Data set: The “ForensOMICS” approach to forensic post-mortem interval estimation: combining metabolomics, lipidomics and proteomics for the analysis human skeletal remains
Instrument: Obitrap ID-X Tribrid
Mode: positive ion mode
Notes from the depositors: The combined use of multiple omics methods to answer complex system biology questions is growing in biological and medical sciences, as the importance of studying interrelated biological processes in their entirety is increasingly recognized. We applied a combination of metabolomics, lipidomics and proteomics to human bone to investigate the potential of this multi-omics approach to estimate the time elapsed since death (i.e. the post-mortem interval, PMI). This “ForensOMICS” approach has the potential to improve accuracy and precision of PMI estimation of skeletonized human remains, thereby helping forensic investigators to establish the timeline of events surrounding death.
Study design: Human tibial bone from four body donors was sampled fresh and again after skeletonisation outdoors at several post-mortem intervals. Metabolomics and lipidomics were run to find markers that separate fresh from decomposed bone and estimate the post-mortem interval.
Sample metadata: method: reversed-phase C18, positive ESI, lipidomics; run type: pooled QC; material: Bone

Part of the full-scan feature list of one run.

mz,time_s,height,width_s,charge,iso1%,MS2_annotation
578.078,363,2.3e6,11,-,-,
564.534,368,2.4e6,6,1,44,C36H70NO3+
1168.848,368,2.4e6,2,1,58,
924.268,373,4.5e6,5,1,77,
1080.796,374,3.5e6,2,1,55,
992.743,374,3.5e6,2,1,63,
770.549,374,3.5e6,15,-,-,
948.718,374,3.2e6,5,1,50,
1124.822,374,3.1e6,2,1,52,
1036.770,374,3.0e6,5,1,65,
952.299,374,2.9e6,5,1,81,
1168.848,374,2.6e6,5,1,68,
879.611,374,2.3e6,5,-,-,
588.509,376,1.6e7,7,1,40,
744.260,378,2.5e6,6,1,73,
654.566,381,3.1e6,8,1,53,C39H72O6 [M+NH4]+
548.727,381,2.9e6,13,-,-,
563.402,381,2.6e6,10,-,-,
725.556,386,2.0e7,6,1,44,
703.574,387,2.7e8,6,1,44,
732.552,389,3.6e6,7,1,46,
729.590,393,6.0e6,7,1,45,C41H82N2O6P+
820.687,393,4.0e6,4,1,57,
792.656,393,2.5e6,6,-,-,
1194.816,396,4.3e6,6,1,77,
824.659,396,3.1e6,8,1,61,
1168.849,396,2.3e6,4,-,-,
758.569,401,1.2e7,6,1,49,C42H81NO8P+
784.584,406,2.7e6,6,-,-,
510.488,407,4.3e6,5,1,37,Cer 32:1;O2; C32H63NO3 [M+H]+
492.478,407,4.1e6,5,1,32,C32H62NO2+
1124.823,408,3.2e6,6,1,66,
563.503,408,2.5e6,5,1,34,
1052.765,408,2.3e6,3,-,-,
705.590,408,2.9e7,6,1,43,C39H82N2O6P+
615.956,414,1.1e7,18,-,-,
536.503,414,6.7e6,4,1,35,
557.413,414,6.2e6,12,-,-,
518.493,414,4.2e6,4,1,40,C34H64NO2+
799.556,414,3.9e6,2,-,-,
505.390,414,3.9e6,35,-,-,
880.112,414,3.3e6,2,1,24,
734.521,414,3.0e6,2,-,-,
602.442,414,2.9e6,2,-,-,
852.690,414,2.5e6,14,-,-,
756.534,414,2.4e6,12,-,-,
536.165,416,3.8e6,6,1,47,
717.590,417,1.6e7,5,1,44,SM 35:1;O2; C40H81N2O6P [M+H]+
857.598,417,4.1e6,2,-,-,
904.691,417,3.8e6,3,1,49,
658.510,417,3.5e6,3,-,-,
702.536,417,3.2e6,3,-,-,
1168.848,417,3.2e6,2,1,60,
992.744,417,3.2e6,3,-,-,
1036.769,417,3.2e6,3,1,74,
1080.796,417,3.1e6,3,1,64,
1124.822,417,3.1e6,2,-,-,
810.680,417,2.3e6,3,1,41,
998.287,420,3.2e6,5,1,90,
936.747,428,4.8e6,9,1,65,
964.778,428,4.2e6,10,1,55,
908.717,428,3.3e6,8,-,-,
978.758,428,2.5e6,9,1,51,
980.773,428,2.4e6,10,1,57,
818.278,430,2.3e6,5,1,81,
934.732,430,3.1e6,8,1,66,
962.763,433,4.2e6,15,1,69,
662.500,434,3.9e6,3,1,46,
524.503,436,2.7e6,6,1,36,C33H65NO3 [M+H]+
682.597,439,2.8e6,6,1,49,
734.569,443,2.6e7,5,1,43,
960.748,443,2.6e6,16,1,55,
988.779,443,2.4e6,13,1,68,
731.605,447,5.1e7,5,1,47,C41H84N2O6P+
760.584,447,5.0e7,5,1,46,C42H82NO8P [M+H]+
753.587,447,2.5e6,5,1,45,C41H83N2NaO6P+
757.621,453,3.8e6,6,1,56,C43H86N2O6P+
835.585,455,5.3e6,17,1,51,
1036.770,455,4.9e6,2,1,47,
1080.796,455,4.2e6,3,1,59,
1124.822,455,4.0e6,2,1,52,
1168.848,455,4.0e6,2,1,69,
992.744,455,3.6e6,9,1,79,
858.099,455,3.6e6,23,1,25,
608.524,455,3.5e6,4,1,40,
563.068,455,3.2e6,23,-,-,
944.753,455,3.1e6,16,1,68,
972.783,455,2.8e6,12,1,62,
1096.791,455,2.8e6,2,-,-,
949.716,455,2.7e6,13,1,47,
902.126,455,2.7e6,5,-,-,
1052.765,455,2.6e6,3,-,-,
918.737,455,2.6e6,26,1,59,
772.614,455,2.4e6,17,-,-,
1008.739,455,2.4e6,5,-,-,
616.602,455,2.3e6,4,1,41,
964.713,455,2.3e6,5,1,77,
786.600,458,8.8e6,6,1,51,PC 36:2; C44H84NO8P [M+H]+
1074.305,458,2.8e6,5,1,56,
1072.306,458,2.5e6,6,1,98,
560.501,464,1.3e7,6,1,31,
966.792,464,3.2e6,21,-,-,
556.441,464,2.6e6,25,-,-,
538.519,465,8.1e7,5,1,38,Cer 34:1;O2; C34H67NO3 [M+H]+
520.509,465,5.7e7,4,1,38,C34H66NO2+
938.762,465,3.9e6,11,1,64,
1098.012,465,2.4e6,3,1,80,
922.767,465,2.4e6,14,-,-,
733.621,465,6.4e6,6,1,47,C41H85N2O6P [M+H]+
610.184,466,6.2e6,5,1,57,
594.509,466,3.8e6,6,1,45,
608.524,469,3.5e6,10,1,49,
752.602,469,2.6e6,6,1,45,
948.783,470,2.8e6,14,1,69,
564.535,471,2.4e6,6,1,49,Cer 36:2;O2; C36H69NO3 [M+H]+
964.779,472,5.5e6,13,1,62,
990.795,472,2.3e6,12,1,59,
941.704,472,2.3e6,14,-,-,
685.435,475,1.4e7,7,1,44,
663.453,476,3.2e8,6,1,45,
680.480,476,2.1e8,6,1,48,
634.540,476,6.9e6,7,1,42,
736.542,476,6.1e6,3,1,48,
720.590,476,2.5e6,6,1,49,C40H83NO7P+
722.526,476,2.3e6,9,1,53,
746.605,478,3.6e6,5,1,39,
773.537,478,3.1e6,3,1,49,
708.511,479,1.5e8,8,1,51,
962.764,479,9.5e6,10,1,63,
936.748,482,6.1e6,21,1,59,
540.535,483,4.8e6,5,1,38,
990.795,485,6.1e6,10,1,67,
975.803,485,4.2e6,17,-,-,
967.719,485,3.0e6,11,1,68,
951.724,486,3.1e6,19,1,69,
632.597,487,6.4e6,6,1,42,C41H78NO3+
946.769,488,1.0e7,20,1,56,
974.800,488,6.0e6,17,-,-,
537.488,489,6.2e6,5,1,38,C34H65O4+
582.545,489,3.8e6,5,1,44,
912.748,489,2.3e6,13,1,66,
552.535,492,2.4e6,5,1,38,Cer 35:1;O2; C35H69NO3 [M+H]+
762.600,492,5.1e6,4,1,52,PC 34:0; C42H84NO8P [M+H]+
738.623,492,2.6e6,12,-,-,
577.744,492,2.5e6,28,-,-,
550.628,493,3.0e6,4,1,43,
949.715,495,2.9e6,27,-,-,
736.608,495,2.6e6,11,1,52,
764.639,495,2.5e6,10,1,61,
563.503,496,1.4e7,5,1,44,C36H67O4+
788.615,496,1.0e7,6,1,46,C44H87NO8P+
608.561,496,9.3e6,5,1,47,
580.530,496,5.6e6,5,1,38,
918.737,496,4.7e6,20,1,57,
585.485,496,3.2e6,5,1,40,
759.637,498,2.1e7,5,1,49,C43H87N2O6P [M+H]+
944.753,499,3.9e6,21,1,76,
972.784,499,3.8e6,19,1,67,
811.668,500,3.1e7,6,1,57,
684.202,502,1.3e7,5,1,65,
785.652,503,1.8e7,6,1,53,C45H90N2O6P+
938.764,503,8.7e6,22,1,63,
824.660,503,4.2e6,5,-,-,
943.721,503,3.1e6,16,-,-,
966.793,503,7.1e6,21,1,54,
992.811,503,6.0e6,16,1,72,
969.736,503,3.9e6,11,-,-,
964.780,504,1.1e7,15,1,62,
766.619,504,2.3e6,9,1,61,
970.741,505,2.3e6,10,-,-,
977.819,509,3.9e6,8,-,-,
728.598,509,2.7e6,7,1,56,
953.740,510,3.1e6,26,-,-,
726.624,510,2.7e6,6,1,52,
809.698,510,2.3e6,3,1,43,
754.618,511,1.4e7,6,1,49,
716.619,511,3.2e6,12,-,-,C45H82NO5+
976.815,512,5.9e6,24,-,-,
615.493,512,2.8e6,10,1,36,
948.784,513,1.2e7,26,-,-,
752.639,513,4.0e6,7,1,43,
1036.770,513,3.9e6,31,-,-,
927.724,513,3.7e6,25,-,-,
992.744,513,3.6e6,40,-,-,
850.675,513,3.1e6,6,1,65,
912.745,513,2.3e6,21,-,-,
853.727,513,2.3e6,11,1,58,
780.634,513,1.9e7,7,1,51,
610.540,513,1.2e7,9,1,39,
808.665,513,6.8e6,7,1,46,
814.631,513,3.5e6,6,1,58,C46H88NO8P [M+H]+
785.590,513,2.5e6,6,1,44,
566.551,515,8.7e6,5,1,37,Cer 36:1;O2; C36H71NO3 [M+H]+
548.540,515,4.7e6,5,1,41,
636.556,516,3.0e7,5,1,44,
641.511,516,4.6e6,5,1,40,
601.519,516,3.5e6,6,1,43,C39H69O4+
799.668,517,7.8e6,5,1,49,SM 41:2;O2; C46H91N2O6P [M+H]+
664.587,517,4.1e6,5,1,44,
838.675,518,4.7e6,8,1,54,
